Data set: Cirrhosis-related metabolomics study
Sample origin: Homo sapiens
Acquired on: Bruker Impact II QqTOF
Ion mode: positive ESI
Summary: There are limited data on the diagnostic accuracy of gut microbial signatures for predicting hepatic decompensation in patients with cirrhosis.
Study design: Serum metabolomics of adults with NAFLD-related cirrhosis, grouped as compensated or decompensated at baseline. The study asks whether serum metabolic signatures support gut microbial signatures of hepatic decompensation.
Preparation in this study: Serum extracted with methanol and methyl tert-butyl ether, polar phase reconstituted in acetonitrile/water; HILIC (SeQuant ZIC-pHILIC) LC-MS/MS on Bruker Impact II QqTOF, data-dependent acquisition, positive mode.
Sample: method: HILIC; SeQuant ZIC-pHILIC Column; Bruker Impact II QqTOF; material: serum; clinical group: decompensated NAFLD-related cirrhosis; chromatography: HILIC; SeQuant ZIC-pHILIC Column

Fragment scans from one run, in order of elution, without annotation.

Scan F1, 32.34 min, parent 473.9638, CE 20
473.9608 100
464.9596 65

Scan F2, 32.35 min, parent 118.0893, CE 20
72.0810 100

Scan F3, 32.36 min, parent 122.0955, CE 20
122.0977 100

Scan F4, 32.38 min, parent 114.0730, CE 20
70.0655 100

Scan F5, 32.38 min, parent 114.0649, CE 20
114.0677 100
70.0656 87

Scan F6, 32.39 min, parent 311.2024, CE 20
91.0539 100
311.2040 34
149.0248 27

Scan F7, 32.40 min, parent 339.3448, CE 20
90.0548 100

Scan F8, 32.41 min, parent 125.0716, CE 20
84.0449 100
108.0456 88

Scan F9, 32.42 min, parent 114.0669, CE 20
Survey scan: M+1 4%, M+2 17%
114.0660 100
70.0657 83

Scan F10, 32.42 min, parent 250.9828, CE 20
223.9776 100
241.9866 88
196.9675 66

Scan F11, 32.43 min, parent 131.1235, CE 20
86.0970 100

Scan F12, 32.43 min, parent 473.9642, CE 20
473.9562 100

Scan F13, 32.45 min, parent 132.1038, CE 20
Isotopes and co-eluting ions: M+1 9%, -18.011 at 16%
86.0967 100

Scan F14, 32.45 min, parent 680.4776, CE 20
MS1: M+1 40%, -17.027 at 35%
663.4562 100
664.4587 42
607.3911 18
665.4619 12

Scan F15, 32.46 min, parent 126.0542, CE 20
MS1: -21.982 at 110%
125.0724 100

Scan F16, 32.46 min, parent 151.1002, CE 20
150.0923 100

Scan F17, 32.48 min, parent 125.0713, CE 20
84.0447 100
125.0717 85

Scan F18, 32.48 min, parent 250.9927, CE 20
223.9781 100
241.9877 96
196.9655 67

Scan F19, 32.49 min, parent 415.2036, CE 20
119.0866 100

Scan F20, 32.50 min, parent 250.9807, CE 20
223.9771 100
241.9880 94
196.9675 45

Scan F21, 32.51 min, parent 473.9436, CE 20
464.9564 100

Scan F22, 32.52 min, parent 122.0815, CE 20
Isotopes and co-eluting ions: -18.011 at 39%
122.0983 100

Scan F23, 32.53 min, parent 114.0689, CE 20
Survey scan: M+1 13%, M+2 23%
114.0669 100
70.0649 62

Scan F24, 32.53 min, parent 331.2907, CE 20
91.0547 100
149.0239 49

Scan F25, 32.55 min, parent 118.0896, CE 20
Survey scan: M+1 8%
72.0813 100

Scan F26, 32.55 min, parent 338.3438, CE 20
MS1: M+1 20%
338.3461 100
90.0547 91

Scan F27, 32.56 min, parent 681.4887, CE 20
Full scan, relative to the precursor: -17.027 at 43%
663.4562 100
664.4579 57
607.3922 26
665.4603 13
608.3950 10

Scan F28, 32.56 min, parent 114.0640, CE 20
114.0668 100
70.0654 75

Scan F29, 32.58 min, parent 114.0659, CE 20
70.0650 100
114.0675 72

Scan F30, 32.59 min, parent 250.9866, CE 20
223.9769 100
241.9881 88
250.9888 68
196.9659 47

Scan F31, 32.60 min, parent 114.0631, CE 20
70.0650 100

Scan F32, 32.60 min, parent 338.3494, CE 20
90.0548 100

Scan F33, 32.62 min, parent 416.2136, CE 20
119.0864 100
135.0808 26

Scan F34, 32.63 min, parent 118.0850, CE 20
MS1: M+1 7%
72.0811 100

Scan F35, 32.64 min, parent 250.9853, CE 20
241.9872 100
223.9767 84
196.9665 43
250.9887 41

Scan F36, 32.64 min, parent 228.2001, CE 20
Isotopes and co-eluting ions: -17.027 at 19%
95.0858 100
109.1016 66
83.0854 46
67.0542 40

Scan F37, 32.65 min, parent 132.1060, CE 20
86.0969 100
89.0712 25

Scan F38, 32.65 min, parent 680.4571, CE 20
663.4559 100
664.4608 46
607.3920 19
665.4626 13

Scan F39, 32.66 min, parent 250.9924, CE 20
223.9777 100
241.9882 85
196.9669 51

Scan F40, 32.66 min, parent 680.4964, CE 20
663.4556 100
664.4581 59
607.3979 22
665.4589 14
608.3994 12

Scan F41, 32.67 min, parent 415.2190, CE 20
119.0869 100
135.0812 27

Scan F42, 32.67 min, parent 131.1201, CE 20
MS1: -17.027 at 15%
86.0963 100
84.0807 19
131.1191 17
89.0705 17

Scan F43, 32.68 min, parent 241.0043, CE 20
160.0989 100

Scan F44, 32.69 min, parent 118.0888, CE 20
72.0807 100

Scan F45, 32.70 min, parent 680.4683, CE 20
663.4564 100
664.4597 45
607.3958 19
665.4662 11

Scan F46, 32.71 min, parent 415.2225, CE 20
119.0868 100

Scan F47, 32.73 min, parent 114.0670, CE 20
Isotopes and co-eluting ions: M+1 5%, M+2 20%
70.0655 100
114.0667 92

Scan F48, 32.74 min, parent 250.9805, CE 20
223.9771 100
241.9881 82
196.9660 64

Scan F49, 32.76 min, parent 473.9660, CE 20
464.9583 100

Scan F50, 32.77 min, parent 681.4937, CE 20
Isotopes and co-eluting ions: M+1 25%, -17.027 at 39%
663.4553 100
664.4610 48
607.3932 22
665.4626 15

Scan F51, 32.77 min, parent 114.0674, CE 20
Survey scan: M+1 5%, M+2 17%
114.0679 100
70.0654 83
